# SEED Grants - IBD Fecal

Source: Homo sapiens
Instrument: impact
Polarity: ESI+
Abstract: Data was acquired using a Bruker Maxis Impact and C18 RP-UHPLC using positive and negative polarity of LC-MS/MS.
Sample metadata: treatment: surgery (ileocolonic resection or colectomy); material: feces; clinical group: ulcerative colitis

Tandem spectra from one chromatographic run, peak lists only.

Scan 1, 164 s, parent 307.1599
strong (>30%): 175.039 251.091
medium (5-30%): 119.050 147.045 207.065 236.067 252.095
weak (<5%): 147.125 149.058 164.048 173.107 177.055 208.074 278.052 293.085 295.093

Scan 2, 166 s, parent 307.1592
strong (>30%): 175.039 251.091
medium (5-30%): 119.049 147.044 207.065
weak (<5%): 129.026 148.048 151.043 236.070 252.093 293.081

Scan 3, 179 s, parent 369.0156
strong (>30%): 177.054
medium (5-30%): 117.033 120.082 145.025 149.059 163.039 178.059 255.146
weak (<5%): 175.115 201.124

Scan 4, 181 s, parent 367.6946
strong (>30%): 177.054
medium (5-30%): 117.034 145.029 149.059 163.036 178.058 201.125
weak (<5%): 120.080 150.061 255.145 366.136

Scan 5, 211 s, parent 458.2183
strong (>30%): 381.133 399.146
medium (5-30%): 161.062 245.104 249.091 262.097 273.095 277.086 305.120 306.125 309.113 366.109 369.132 370.134 382.137 383.142 400.147

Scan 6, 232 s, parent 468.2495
strong (>30%): 344.173
medium (5-30%): 285.161 343.167 345.176 468.247
weak (<5%): 180.100 271.146 346.180

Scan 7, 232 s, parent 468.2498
strong (>30%): 344.173
medium (5-30%): 271.145 285.159 343.166 345.176 468.249
weak (<5%): 225.138 286.160

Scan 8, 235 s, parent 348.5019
strong (>30%): 264.081
medium (5-30%): 183.091 184.093 219.058 247.053 265.080 290.063
weak (<5%): 125.018 168.068 198.079

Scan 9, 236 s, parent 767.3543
strong (>30%): 519.199 767.347
medium (5-30%): 520.202 521.202 642.259 643.277 765.335
weak (<5%): 501.190 644.285 749.344

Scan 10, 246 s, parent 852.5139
strong (>30%): 852.511
weak (<5%): 850.503

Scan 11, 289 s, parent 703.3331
strong (>30%): 453.166 454.171 455.180 578.248 579.252 703.333
medium (5-30%): 381.144 411.161 456.183 580.262 644.006
weak (<5%): 290.108 382.149 394.142 395.163 435.159 437.171 581.262 701.321

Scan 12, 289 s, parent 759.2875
strong (>30%): 297.122 583.253 584.260 759.293
medium (5-30%): 298.126 299.138 523.243 585.261 741.275 742.280
weak (<5%): 473.148
